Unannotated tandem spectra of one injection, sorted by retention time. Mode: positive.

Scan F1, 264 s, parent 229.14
115.951 = 378 | 128.961 = 99 | 146.964 = 107 | 183.012 = 73 | 184.046 = 72 | 186.154 = 35 | 187.020 = 30 | 188.097 = 31 | 193.057 = 98 | 198.142 = 64 | 201.086 = 56 | 210.171 = 71 | 211.055 = 999 | 212.108 = 172

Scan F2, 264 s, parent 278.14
196.096 = 109 | 214.139 = 53 | 216.188 = 78 | 218.061 = 102 | 219.037 = 47 | 219.945 = 47 | 232.045 = 218 | 234.116 = 142 | 235.178 = 44 | 235.956 = 65 | 243.066 = 43 | 250.140 = 78 | 260.045 = 999 | 261.079 = 227

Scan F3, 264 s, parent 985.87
434.401 = 523 | 440.162 = 285 | 560.136 = 269 | 562.689 = 350 | 573.072 = 320 | 598.149 = 642 | 611.934 = 265 | 739.849 = 389 | 842.067 = 326 | 939.461 = 419 | 941.279 = 881 | 966.854 = 999 | 967.432 = 739 | 968.076 = 286

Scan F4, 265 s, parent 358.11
294.191 = 25 | 296.235 = 45 | 298.074 = 30 | 312.074 = 156 | 313.053 = 77 | 314.119 = 127 | 315.140 = 42 | 322.042 = 94 | 323.084 = 114 | 325.994 = 40 | 339.113 = 179 | 339.991 = 999 | 341.069 = 332 | 348.773 = 59

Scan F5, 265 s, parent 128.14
58.897 = 34 | 68.908 = 20 | 71.937 = 106 | 81.985 = 23 | 82.891 = 426 | 85.994 = 39 | 98.033 = 18 | 99.026 = 19 | 99.896 = 35 | 101.058 = 139 | 109.994 = 89 | 110.955 = 999

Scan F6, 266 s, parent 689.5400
320.916 = 67 | 327.207 = 67 | 348.865 = 69 | 369.253 = 72 | 401.144 = 53 | 447.039 = 65 | 610.414 = 67 | 634.967 = 61 | 645.339 = 166 | 646.166 = 66 | 653.195 = 180 | 654.085 = 255 | 671.086 = 999 | 672.130 = 603

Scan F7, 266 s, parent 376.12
272.201 = 53 | 313.034 = 64 | 314.247 = 65 | 315.080 = 59 | 330.096 = 134 | 331.015 = 89 | 332.163 = 178 | 340.072 = 139 | 340.985 = 201 | 344.246 = 56 | 348.311 = 79 | 357.192 = 397 | 358.011 = 999 | 358.989 = 680

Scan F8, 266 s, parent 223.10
101.987 = 240 | 102.964 = 49 | 129.972 = 61 | 146.879 = 43 | 147.988 = 999 | 148.943 = 261 | 176.994 = 72 | 179.059 = 58 | 179.930 = 86 | 181.084 = 36 | 195.094 = 33 | 204.081 = 164 | 205.044 = 390 | 206.031 = 32

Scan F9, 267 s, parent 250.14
176.062 = 35 | 190.021 = 40 | 190.993 = 37 | 192.058 = 33 | 204.115 = 98 | 205.134 = 26 | 206.131 = 59 | 214.105 = 29 | 218.134 = 25 | 218.763 = 21 | 222.112 = 45 | 231.189 = 36 | 232.055 = 999 | 233.029 = 159

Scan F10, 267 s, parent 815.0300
350.254 = 163 | 384.459 = 180 | 441.082 = 156 | 470.321 = 290 | 485.199 = 228 | 526.336 = 162 | 569.047 = 178 | 623.000 = 142 | 638.222 = 159 | 640.106 = 168 | 770.153 = 300 | 796.261 = 881 | 797.138 = 999 | 798.005 = 433

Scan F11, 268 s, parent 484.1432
404.267 = 37 | 420.153 = 48 | 422.093 = 40 | 424.013 = 34 | 430.965 = 41 | 438.173 = 94 | 439.177 = 102 | 440.268 = 59 | 447.101 = 47 | 448.124 = 167 | 449.067 = 108 | 465.166 = 313 | 466.074 = 999 | 467.125 = 385

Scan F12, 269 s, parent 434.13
343.330 = 31 | 371.138 = 38 | 373.247 = 47 | 374.167 = 42 | 380.970 = 79 | 387.147 = 32 | 388.121 = 122 | 389.096 = 85 | 390.158 = 143 | 398.092 = 71 | 398.885 = 258 | 415.214 = 198 | 416.139 = 999 | 417.017 = 416

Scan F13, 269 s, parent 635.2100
519.375 = 69 | 527.420 = 67 | 546.626 = 85 | 555.084 = 82 | 589.212 = 59 | 590.252 = 67 | 591.162 = 179 | 599.117 = 274 | 616.186 = 116 | 616.690 = 224 | 617.208 = 999 | 618.219 = 229 | 626.146 = 81 | 626.735 = 97

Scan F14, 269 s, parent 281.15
193.084 = 48 | 206.996 = 33 | 219.101 = 42 | 220.122 = 56 | 221.103 = 47 | 222.073 = 55 | 235.123 = 134 | 236.048 = 76 | 237.043 = 151 | 245.088 = 97 | 253.093 = 37 | 262.237 = 84 | 263.086 = 999 | 264.031 = 143

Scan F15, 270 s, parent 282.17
208.077 = 35 | 218.164 = 53 | 220.064 = 63 | 222.013 = 163 | 223.164 = 33 | 224.039 = 52 | 236.126 = 244 | 237.071 = 71 | 238.108 = 99 | 240.114 = 28 | 246.141 = 83 | 263.211 = 54 | 264.074 = 999 | 265.021 = 124

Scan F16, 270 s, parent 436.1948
222.023 = 919 | 223.137 = 101 | 364.222 = 212 | 365.286 = 72 | 376.344 = 70 | 390.137 = 124 | 391.120 = 75 | 392.155 = 108 | 400.089 = 77 | 400.975 = 123 | 408.135 = 360 | 409.199 = 100 | 418.101 = 999 | 419.095 = 432

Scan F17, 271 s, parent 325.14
237.147 = 26 | 261.112 = 30 | 263.074 = 49 | 265.066 = 42 | 268.069 = 517 | 269.135 = 300 | 279.041 = 110 | 280.244 = 41 | 281.121 = 90 | 289.203 = 67 | 297.017 = 30 | 306.152 = 31 | 307.104 = 999 | 308.005 = 135

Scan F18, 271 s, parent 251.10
171.115 = 59 | 179.075 = 23 | 190.144 = 33 | 191.086 = 49 | 205.042 = 61 | 206.081 = 46 | 207.030 = 81 | 208.128 = 25 | 215.196 = 79 | 223.135 = 52 | 232.117 = 541 | 233.125 = 999 | 234.032 = 82 | 242.245 = 33

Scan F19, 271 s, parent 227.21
166.034 = 46 | 167.093 = 40 | 168.144 = 33 | 171.083 = 76 | 181.051 = 153 | 182.141 = 56 | 183.136 = 53 | 183.975 = 38 | 185.163 = 73 | 191.179 = 104 | 194.973 = 49 | 198.882 = 145 | 209.044 = 999 | 210.112 = 166

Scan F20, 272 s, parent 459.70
370.231 = 52 | 379.167 = 46 | 397.051 = 77 | 398.131 = 52 | 413.229 = 86 | 414.148 = 88 | 415.277 = 204 | 416.235 = 144 | 423.067 = 176 | 424.114 = 210 | 424.972 = 166 | 441.043 = 999 | 442.170 = 959 | 443.138 = 208

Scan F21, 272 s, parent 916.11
379.892 = 57 | 438.269 = 58 | 534.084 = 57 | 832.645 = 128 | 841.165 = 62 | 853.886 = 102 | 872.325 = 68 | 885.149 = 77 | 888.402 = 78 | 896.988 = 224 | 897.608 = 325 | 898.337 = 232 | 899.215 = 64 | 916.096 = 999

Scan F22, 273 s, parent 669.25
503.334 = 73 | 507.195 = 62 | 521.241 = 67 | 542.242 = 75 | 588.270 = 81 | 590.032 = 115 | 604.841 = 122 | 606.720 = 187 | 616.194 = 76 | 625.187 = 296 | 633.210 = 136 | 633.885 = 68 | 651.128 = 999 | 652.091 = 360

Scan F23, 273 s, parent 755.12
320.135 = 89 | 615.898 = 91 | 648.857 = 86 | 659.165 = 77 | 675.135 = 193 | 693.308 = 147 | 710.341 = 184 | 711.401 = 150 | 718.192 = 147 | 719.057 = 352 | 720.181 = 106 | 736.301 = 310 | 737.208 = 999 | 738.297 = 316

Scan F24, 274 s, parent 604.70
524.885 = 62 | 543.229 = 74 | 545.119 = 78 | 550.677 = 55 | 551.308 = 52 | 559.223 = 56 | 560.072 = 101 | 561.011 = 59 | 568.400 = 259 | 569.071 = 230 | 586.191 = 952 | 587.099 = 999 | 588.066 = 71 | 594.925 = 65

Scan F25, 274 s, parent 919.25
430.061 = 153 | 443.241 = 189 | 445.944 = 267 | 574.491 = 125 | 580.306 = 124 | 676.012 = 133 | 719.416 = 220 | 720.936 = 176 | 856.697 = 641 | 857.317 = 217 | 874.592 = 173 | 882.890 = 450 | 900.219 = 370 | 901.080 = 999

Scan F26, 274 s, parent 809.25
401.980 = 77 | 435.198 = 79 | 446.102 = 247 | 546.783 = 79 | 614.295 = 72 | 707.768 = 78 | 725.769 = 147 | 760.136 = 90 | 765.165 = 274 | 772.892 = 150 | 790.548 = 87 | 791.060 = 999 | 791.698 = 133 | 800.027 = 109

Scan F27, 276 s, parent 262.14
164.202 = 77 | 176.074 = 65 | 200.056 = 60 | 202.212 = 128 | 204.045 = 77 | 216.074 = 198 | 217.067 = 92 | 218.123 = 192 | 219.994 = 136 | 225.953 = 73 | 234.260 = 97 | 244.021 = 999 | 245.062 = 287 | 247.027 = 57

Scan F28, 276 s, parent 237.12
124.033 = 25 | 148.861 = 34 | 164.970 = 25 | 175.082 = 62 | 181.063 = 23 | 191.028 = 95 | 193.237 = 68 | 195.043 = 54 | 200.961 = 78 | 207.093 = 24 | 209.066 = 94 | 218.146 = 26 | 219.049 = 999 | 220.078 = 237

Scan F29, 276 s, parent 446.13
383.102 = 61 | 384.168 = 59 | 385.175 = 60 | 393.036 = 86 | 399.213 = 60 | 400.127 = 144 | 401.089 = 136 | 402.189 = 179 | 403.289 = 79 | 410.103 = 283 | 410.984 = 408 | 427.216 = 468 | 428.097 = 999 | 428.995 = 775

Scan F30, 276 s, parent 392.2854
148.967 = 74 | 330.090 = 83 | 331.005 = 45 | 333.181 = 46 | 346.109 = 135 | 346.972 = 82 | 348.075 = 143 | 349.151 = 64 | 356.215 = 145 | 357.041 = 153 | 364.119 = 47 | 374.148 = 999 | 375.093 = 631 | 382.833 = 69

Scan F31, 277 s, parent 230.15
97.980 = 178 | 116.069 = 19 | 125.928 = 999 | 143.939 = 24 | 156.030 = 30 | 170.154 = 39 | 170.908 = 21 | 184.146 = 66 | 186.026 = 32 | 194.198 = 52 | 201.998 = 67 | 212.043 = 374 | 213.082 = 46 | 221.038 = 24

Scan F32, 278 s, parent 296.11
232.112 = 999 | 233.104 = 52 | 234.251 = 55 | 235.068 = 47 | 236.100 = 95 | 249.070 = 67 | 250.087 = 832 | 250.990 = 105 | 252.166 = 108 | 259.318 = 60 | 260.128 = 67 | 277.146 = 307 | 278.001 = 800 | 279.045 = 117

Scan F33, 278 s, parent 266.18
149.937 = 125 | 180.074 = 159 | 181.075 = 80 | 198.071 = 283 | 202.199 = 34 | 206.080 = 67 | 208.138 = 50 | 220.086 = 165 | 221.032 = 35 | 222.049 = 132 | 230.119 = 73 | 238.107 = 67 | 248.036 = 999 | 249.078 = 111

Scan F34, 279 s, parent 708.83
371.210 = 84 | 575.263 = 85 | 610.709 = 118 | 654.270 = 239 | 655.272 = 88 | 664.212 = 189 | 665.368 = 220 | 666.382 = 78 | 672.077 = 259 | 673.063 = 229 | 690.180 = 943 | 691.188 = 999 | 692.221 = 330 | 699.074 = 135

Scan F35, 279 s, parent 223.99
101.990 = 66 | 147.971 = 152 | 148.952 = 106 | 149.971 = 139 | 164.179 = 99 | 164.947 = 97 | 166.071 = 134 | 177.017 = 210 | 178.019 = 129 | 179.003 = 108 | 180.011 = 98 | 205.107 = 912 | 206.045 = 999 | 207.083 = 73

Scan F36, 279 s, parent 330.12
250.013 = 34 | 258.028 = 31 | 268.064 = 60 | 270.218 = 43 | 284.035 = 151 | 285.090 = 71 | 286.092 = 136 | 287.062 = 37 | 294.098 = 193 | 295.076 = 73 | 298.270 = 42 | 302.221 = 81 | 312.085 = 999 | 312.979 = 321

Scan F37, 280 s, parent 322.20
121.978 = 167 | 123.039 = 198 | 136.013 = 69 | 176.074 = 59 | 192.139 = 938 | 207.985 = 86 | 260.199 = 63 | 262.203 = 53 | 276.177 = 199 | 278.259 = 79 | 286.171 = 84 | 294.159 = 188 | 304.069 = 999 | 305.073 = 175

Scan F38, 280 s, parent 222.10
72.913 = 40 | 101.935 = 253 | 129.972 = 62 | 146.925 = 51 | 148.008 = 999 | 162.121 = 45 | 164.021 = 77 | 176.122 = 268 | 178.231 = 52 | 180.016 = 107 | 194.091 = 64 | 203.076 = 77 | 203.993 = 527 | 205.068 = 55

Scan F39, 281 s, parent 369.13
306.198 = 32 | 307.137 = 52 | 308.108 = 37 | 309.062 = 48 | 310.007 = 29 | 323.089 = 94 | 324.153 = 72 | 325.144 = 112 | 332.200 = 36 | 333.151 = 135 | 340.987 = 34 | 350.145 = 232 | 351.055 = 999 | 352.049 = 207

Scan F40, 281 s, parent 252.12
152.010 = 26 | 164.157 = 44 | 192.114 = 56 | 193.054 = 27 | 206.099 = 74 | 207.052 = 22 | 208.063 = 68 | 210.097 = 21 | 215.969 = 30 | 217.214 = 44 | 224.091 = 28 | 233.210 = 111 | 234.104 = 999 | 235.043 = 146

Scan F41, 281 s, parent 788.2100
371.038 = 96 | 379.962 = 98 | 392.276 = 107 | 396.471 = 108 | 666.415 = 95 | 668.963 = 139 | 680.863 = 127 | 682.132 = 157 | 726.206 = 140 | 744.269 = 263 | 752.105 = 96 | 753.080 = 123 | 770.057 = 999 | 770.968 = 122

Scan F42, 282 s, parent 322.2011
122.010 = 45 | 123.054 = 63 | 192.221 = 115 | 193.141 = 313 | 261.150 = 85 | 263.078 = 43 | 277.136 = 173 | 278.093 = 56 | 279.072 = 126 | 286.991 = 107 | 292.065 = 90 | 295.214 = 142 | 305.066 = 999 | 306.085 = 172

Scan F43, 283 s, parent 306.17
244.208 = 79 | 245.104 = 83 | 246.113 = 77 | 247.049 = 111 | 256.069 = 93 | 260.037 = 170 | 261.184 = 92 | 262.179 = 233 | 263.188 = 70 | 270.242 = 113 | 274.142 = 424 | 278.082 = 85 | 288.042 = 999 | 289.035 = 677

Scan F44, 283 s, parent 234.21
97.972 = 25 | 138.134 = 22 | 156.097 = 137 | 174.080 = 999 | 176.174 = 41 | 177.998 = 21 | 188.131 = 91 | 188.982 = 22 | 190.106 = 78 | 191.029 = 31 | 192.091 = 52 | 216.054 = 496 | 217.154 = 160 | 219.221 = 25

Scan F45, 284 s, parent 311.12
222.109 = 34 | 249.209 = 53 | 251.115 = 64 | 265.043 = 147 | 266.115 = 52 | 267.028 = 124 | 269.138 = 29 | 275.092 = 105 | 276.099 = 48 | 279.204 = 58 | 280.937 = 26 | 283.117 = 62 | 293.111 = 999 | 294.095 = 140

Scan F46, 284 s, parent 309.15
247.254 = 84 | 248.075 = 53 | 249.101 = 82 | 250.109 = 40 | 263.084 = 111 | 264.138 = 71 | 265.200 = 178 | 266.163 = 44 | 273.118 = 79 | 274.054 = 56 | 281.157 = 44 | 290.144 = 160 | 291.018 = 999 | 292.079 = 178

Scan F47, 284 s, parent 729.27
331.006 = 108 | 443.286 = 110 | 583.133 = 139 | 669.142 = 150 | 674.916 = 125 | 684.491 = 108 | 685.288 = 246 | 689.637 = 85 | 693.060 = 279 | 694.120 = 149 | 710.406 = 103 | 711.113 = 999 | 711.980 = 230 | 720.190 = 132

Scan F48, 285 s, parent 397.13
282.077 = 23 | 309.082 = 28 | 317.246 = 28 | 325.153 = 23 | 335.019 = 60 | 336.219 = 23 | 337.227 = 41 | 351.108 = 116 | 353.161 = 102 | 361.079 = 137 | 378.313 = 62 | 379.057 = 999 | 380.039 = 119 | 388.410 = 26

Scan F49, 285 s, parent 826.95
375.178 = 212 | 442.228 = 145 | 457.754 = 186 | 588.309 = 161 | 621.054 = 128 | 673.146 = 201 | 684.509 = 465 | 771.915 = 224 | 783.395 = 141 | 790.250 = 162 | 791.245 = 564 | 798.308 = 130 | 808.079 = 950 | 809.268 = 999

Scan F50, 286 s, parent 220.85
146.030 = 114 | 160.928 = 116 | 162.104 = 159 | 173.988 = 213 | 174.991 = 244 | 176.114 = 107 | 177.024 = 134 | 178.086 = 133 | 178.951 = 95 | 192.135 = 83 | 193.017 = 111 | 202.050 = 661 | 203.052 = 999 | 204.106 = 136

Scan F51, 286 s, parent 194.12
112.007 = 68 | 133.992 = 75 | 134.882 = 175 | 138.014 = 196 | 147.994 = 179 | 148.977 = 999 | 150.023 = 112 | 152.075 = 127 | 152.861 = 324 | 162.155 = 79 | 166.104 = 119 | 175.992 = 994 | 177.027 = 314 | 185.030 = 56

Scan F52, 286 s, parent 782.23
366.169 = 294 | 422.056 = 296 | 575.285 = 227 | 639.152 = 301 | 666.456 = 320 | 697.655 = 219 | 728.920 = 334 | 736.333 = 233 | 744.015 = 206 | 745.987 = 244 | 746.816 = 217 | 763.569 = 826 | 764.262 = 999 | 765.216 = 910

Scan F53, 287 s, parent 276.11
186.963 = 51 | 204.133 = 48 | 214.115 = 79 | 215.993 = 181 | 217.103 = 49 | 230.136 = 151 | 231.084 = 88 | 232.047 = 406 | 240.094 = 109 | 244.190 = 40 | 246.281 = 65 | 248.201 = 60 | 258.061 = 999 | 259.042 = 175

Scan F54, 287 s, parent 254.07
83.982 = 68 | 101.976 = 763 | 129.964 = 79 | 154.042 = 58 | 161.981 = 141 | 179.973 = 384 | 193.098 = 60 | 194.114 = 167 | 208.091 = 117 | 209.100 = 92 | 218.108 = 95 | 235.123 = 746 | 236.109 = 999 | 237.149 = 135

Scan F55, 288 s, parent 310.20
147.993 = 26 | 192.146 = 25 | 230.277 = 26 | 248.116 = 76 | 249.066 = 38 | 250.081 = 102 | 264.089 = 154 | 266.191 = 98 | 267.089 = 30 | 274.114 = 96 | 282.191 = 50 | 291.249 = 27 | 292.071 = 999 | 293.157 = 234

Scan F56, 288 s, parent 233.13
146.164 = 29 | 160.892 = 42 | 172.903 = 38 | 174.157 = 23 | 187.057 = 497 | 188.233 = 39 | 189.034 = 424 | 191.118 = 71 | 201.000 = 31 | 201.986 = 49 | 204.980 = 200 | 215.068 = 999 | 216.001 = 205 | 224.002 = 47

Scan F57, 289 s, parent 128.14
72.005 = 110 | 81.898 = 27 | 83.036 = 302 | 83.976 = 24 | 84.935 = 29 | 85.919 = 40 | 87.034 = 22 | 98.880 = 20 | 99.945 = 64 | 100.934 = 110 | 109.948 = 121 | 110.983 = 999

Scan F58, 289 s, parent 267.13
138.096 = 45 | 166.000 = 93 | 191.116 = 35 | 193.120 = 52 | 205.245 = 63 | 207.021 = 35 | 221.049 = 141 | 221.963 = 57 | 223.038 = 59 | 231.151 = 65 | 237.150 = 54 | 239.117 = 76 | 249.049 = 999 | 250.126 = 163

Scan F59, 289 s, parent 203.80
125.985 = 168 | 144.152 = 85 | 147.129 = 70 | 157.130 = 68 | 158.128 = 117 | 159.095 = 84 | 160.120 = 152 | 161.053 = 112 | 162.088 = 80 | 175.135 = 87 | 176.018 = 131 | 185.073 = 266 | 186.039 = 999 | 187.044 = 141

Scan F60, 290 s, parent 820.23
389.947 = 80 | 430.230 = 85 | 543.215 = 72 | 552.328 = 79 | 563.300 = 112 | 582.428 = 80 | 650.480 = 146 | 700.088 = 75 | 731.059 = 82 | 766.986 = 174 | 776.408 = 106 | 784.944 = 113 | 802.087 = 999 | 803.037 = 97

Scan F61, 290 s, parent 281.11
181.057 = 70 | 212.119 = 76 | 221.015 = 66 | 222.127 = 109 | 235.131 = 124 | 236.085 = 116 | 237.114 = 143 | 245.031 = 98 | 251.110 = 78 | 253.141 = 62 | 262.216 = 204 | 263.116 = 999 | 264.091 = 167 | 281.112 = 138

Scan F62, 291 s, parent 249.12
160.953 = 36 | 176.016 = 47 | 189.144 = 43 | 189.957 = 45 | 193.080 = 54 | 203.127 = 198 | 204.025 = 52 | 205.099 = 136 | 213.135 = 36 | 219.018 = 68 | 221.057 = 53 | 230.214 = 143 | 231.005 = 999 | 232.051 = 136

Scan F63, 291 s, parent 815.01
306.183 = 151 | 424.364 = 162 | 733.153 = 115 | 735.203 = 238 | 760.416 = 149 | 768.050 = 174 | 770.132 = 348 | 771.221 = 132 | 774.324 = 146 | 779.314 = 195 | 792.649 = 117 | 796.121 = 999 | 797.079 = 928 | 798.107 = 252

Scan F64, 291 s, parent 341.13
254.059 = 27 | 279.080 = 62 | 280.230 = 42 | 281.053 = 76 | 295.065 = 151 | 296.128 = 70 | 297.035 = 129 | 298.176 = 28 | 299.076 = 29 | 305.152 = 136 | 306.122 = 30 | 322.141 = 145 | 323.107 = 999 | 324.020 = 244

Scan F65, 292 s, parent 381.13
264.109 = 19 | 293.054 = 22 | 301.112 = 20 | 318.116 = 19 | 319.246 = 81 | 334.851 = 106 | 336.134 = 40 | 337.231 = 103 | 345.214 = 128 | 346.094 = 50 | 349.145 = 19 | 353.208 = 54 | 363.104 = 999 | 364.099 = 166

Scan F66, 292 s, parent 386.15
298.283 = 25 | 322.180 = 38 | 324.252 = 53 | 326.175 = 37 | 332.971 = 34 | 340.097 = 152 | 341.171 = 63 | 342.145 = 94 | 343.039 = 27 | 350.009 = 172 | 351.233 = 54 | 358.268 = 29 | 368.081 = 999 | 368.997 = 312

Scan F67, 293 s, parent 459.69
379.251 = 58 | 397.122 = 66 | 413.093 = 76 | 414.057 = 101 | 415.071 = 148 | 416.222 = 107 | 423.090 = 144 | 423.944 = 235 | 424.954 = 174 | 432.285 = 56 | 441.102 = 999 | 442.073 = 980 | 443.124 = 173 | 450.317 = 67

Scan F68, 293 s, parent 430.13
350.053 = 44 | 368.187 = 31 | 370.202 = 28 | 377.088 = 59 | 384.066 = 90 | 385.102 = 42 | 386.158 = 117 | 387.229 = 27 | 394.118 = 108 | 395.049 = 251 | 402.246 = 37 | 411.242 = 142 | 412.112 = 999 | 413.068 = 393

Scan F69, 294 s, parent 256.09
75.873 = 59 | 83.920 = 56 | 101.981 = 596 | 102.962 = 110 | 149.923 = 821 | 179.907 = 112 | 180.922 = 81 | 181.932 = 999 | 196.164 = 77 | 210.058 = 62 | 212.193 = 52 | 237.175 = 195 | 238.054 = 515 | 239.111 = 89

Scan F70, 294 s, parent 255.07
83.921 = 116 | 101.946 = 999 | 103.013 = 94 | 129.991 = 96 | 148.037 = 32 | 161.987 = 135 | 170.001 = 54 | 179.992 = 391 | 181.043 = 78 | 194.011 = 61 | 211.971 = 45 | 222.040 = 107 | 236.041 = 326 | 237.014 = 287

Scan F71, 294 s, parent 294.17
164.106 = 47 | 205.124 = 64 | 230.093 = 87 | 232.094 = 61 | 234.048 = 113 | 248.109 = 191 | 249.137 = 109 | 250.106 = 178 | 251.194 = 40 | 252.135 = 47 | 258.106 = 67 | 266.157 = 72 | 276.082 = 999 | 277.092 = 234

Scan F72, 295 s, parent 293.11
219.193 = 39 | 220.210 = 43 | 231.251 = 50 | 232.066 = 41 | 246.139 = 54 | 247.142 = 102 | 248.143 = 106 | 249.228 = 89 | 256.053 = 56 | 257.090 = 55 | 263.181 = 59 | 274.146 = 465 | 275.079 = 999 | 276.147 = 174

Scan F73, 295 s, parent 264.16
200.100 = 37 | 202.042 = 42 | 204.107 = 66 | 206.081 = 37 | 215.051 = 276 | 218.049 = 119 | 218.991 = 41 | 220.085 = 164 | 228.219 = 61 | 232.113 = 50 | 236.141 = 56 | 244.263 = 35 | 246.133 = 999 | 247.047 = 115

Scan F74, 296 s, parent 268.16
164.075 = 28 | 166.168 = 45 | 182.159 = 38 | 194.156 = 125 | 208.107 = 140 | 212.007 = 47 | 222.115 = 130 | 223.007 = 38 | 224.203 = 140 | 226.080 = 29 | 240.235 = 64 | 250.095 = 999 | 251.018 = 163 | 258.945 = 35

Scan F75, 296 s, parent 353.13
289.072 = 59 | 291.091 = 72 | 292.113 = 66 | 293.100 = 50 | 306.130 = 46 | 307.098 = 149 | 308.179 = 71 | 309.082 = 94 | 316.262 = 36 | 317.214 = 87 | 321.088 = 97 | 334.125 = 233 | 335.108 = 999 | 336.069 = 214

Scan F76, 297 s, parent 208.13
102.963 = 127 | 107.063 = 38 | 130.879 = 999 | 148.899 = 416 | 150.011 = 41 | 152.048 = 42 | 162.065 = 111 | 163.158 = 42 | 164.032 = 53 | 166.121 = 101 | 166.983 = 46 | 179.950 = 144 | 190.037 = 772 | 190.964 = 93

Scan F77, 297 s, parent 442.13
378.146 = 57 | 379.142 = 43 | 380.056 = 55 | 380.806 = 37 | 388.090 = 38 | 396.088 = 84 | 397.193 = 91 | 398.206 = 86 | 406.072 = 154 | 407.085 = 155 | 414.081 = 37 | 423.296 = 317 | 424.141 = 999 | 425.043 = 394

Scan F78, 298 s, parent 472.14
400.272 = 49 | 408.170 = 48 | 409.069 = 90 | 410.020 = 102 | 419.047 = 76 | 426.034 = 93 | 427.168 = 107 | 428.163 = 84 | 435.058 = 128 | 436.025 = 163 | 437.153 = 145 | 453.194 = 512 | 454.107 = 999 | 455.019 = 588

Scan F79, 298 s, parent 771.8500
297.178 = 112 | 450.419 = 108 | 553.781 = 106 | 569.494 = 124 | 673.744 = 136 | 709.178 = 192 | 727.358 = 117 | 735.237 = 375 | 736.029 = 212 | 740.269 = 117 | 743.659 = 134 | 753.202 = 804 | 754.167 = 999 | 755.102 = 168

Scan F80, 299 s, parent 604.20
532.982 = 69 | 543.014 = 127 | 550.055 = 94 | 550.709 = 110 | 551.215 = 166 | 558.039 = 98 | 559.206 = 69 | 560.038 = 192 | 560.597 = 61 | 568.002 = 184 | 568.942 = 424 | 585.196 = 79 | 586.113 = 999 | 587.014 = 755

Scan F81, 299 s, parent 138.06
68.932 = 78 | 69.917 = 15 | 81.898 = 306 | 82.967 = 269 | 83.952 = 82 | 95.004 = 166 | 95.965 = 111 | 96.902 = 353 | 97.939 = 41 | 110.021 = 392 | 110.931 = 710 | 119.963 = 999 | 121.051 = 992 | 122.859 = 34

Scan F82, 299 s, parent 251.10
175.110 = 48 | 190.117 = 59 | 191.116 = 56 | 192.013 = 43 | 204.100 = 81 | 205.056 = 164 | 206.176 = 102 | 207.186 = 90 | 215.132 = 37 | 223.106 = 146 | 232.105 = 242 | 233.074 = 999 | 234.061 = 148 | 241.825 = 48

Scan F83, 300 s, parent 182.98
104.998 = 38 | 123.041 = 85 | 124.115 = 84 | 127.065 = 53 | 137.024 = 92 | 139.029 = 56 | 139.991 = 38 | 140.954 = 62 | 141.847 = 999 | 152.093 = 39 | 154.968 = 94 | 164.088 = 78 | 165.038 = 604 | 166.070 = 185

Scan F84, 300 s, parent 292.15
95.957 = 36 | 204.074 = 25 | 218.180 = 29 | 228.163 = 30 | 230.016 = 49 | 232.045 = 38 | 246.077 = 89 | 247.107 = 58 | 248.139 = 69 | 256.148 = 71 | 256.970 = 31 | 273.163 = 35 | 274.152 = 999 | 275.031 = 171

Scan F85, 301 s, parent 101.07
57.953 = 39 | 72.945 = 109 | 73.903 = 301 | 82.924 = 999 | 85.942 = 14

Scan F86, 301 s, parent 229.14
115.892 = 463 | 128.908 = 169 | 141.007 = 56 | 147.004 = 169 | 151.064 = 49 | 167.124 = 49 | 183.057 = 131 | 184.025 = 80 | 186.224 = 58 | 187.216 = 61 | 193.096 = 146 | 201.119 = 135 | 211.011 = 999 | 212.026 = 149

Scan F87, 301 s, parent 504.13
424.253 = 47 | 433.127 = 50 | 440.819 = 41 | 442.123 = 55 | 443.242 = 46 | 450.799 = 101 | 458.223 = 56 | 460.259 = 79 | 468.307 = 228 | 468.974 = 358 | 485.285 = 207 | 486.086 = 999 | 486.996 = 539 | 494.911 = 82

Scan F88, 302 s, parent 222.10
72.875 = 41 | 88.027 = 39 | 101.966 = 192 | 130.005 = 45 | 147.992 = 999 | 158.110 = 26 | 162.005 = 35 | 164.011 = 53 | 176.032 = 29 | 179.963 = 83 | 203.062 = 58 | 204.060 = 274 | 205.030 = 46 | 207.048 = 27

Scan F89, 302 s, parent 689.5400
513.157 = 108 | 608.191 = 112 | 625.035 = 109 | 643.118 = 102 | 645.169 = 370 | 653.068 = 190 | 653.929 = 394 | 658.137 = 117 | 661.180 = 95 | 667.244 = 91 | 670.805 = 389 | 671.309 = 999 | 672.120 = 931 | 680.811 = 103

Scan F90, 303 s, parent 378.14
298.149 = 43 | 316.180 = 73 | 317.161 = 66 | 318.302 = 49 | 324.933 = 46 | 332.027 = 126 | 333.061 = 103 | 333.989 = 174 | 335.155 = 50 | 342.171 = 130 | 342.970 = 167 | 359.159 = 234 | 360.204 = 999 | 361.023 = 551

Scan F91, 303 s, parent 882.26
383.225 = 204 | 433.480 = 183 | 483.196 = 171 | 504.051 = 249 | 580.155 = 187 | 685.091 = 285 | 688.104 = 303 | 721.340 = 185 | 820.197 = 212 | 833.166 = 306 | 846.091 = 316 | 863.715 = 457 | 864.533 = 999 | 865.297 = 210

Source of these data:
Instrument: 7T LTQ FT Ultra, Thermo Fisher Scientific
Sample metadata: method: reverse phase LC, positive ESI, FT-ICR; run type: pooled QC
Study: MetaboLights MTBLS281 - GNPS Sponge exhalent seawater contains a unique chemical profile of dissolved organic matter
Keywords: Coral reef sea water
Accession: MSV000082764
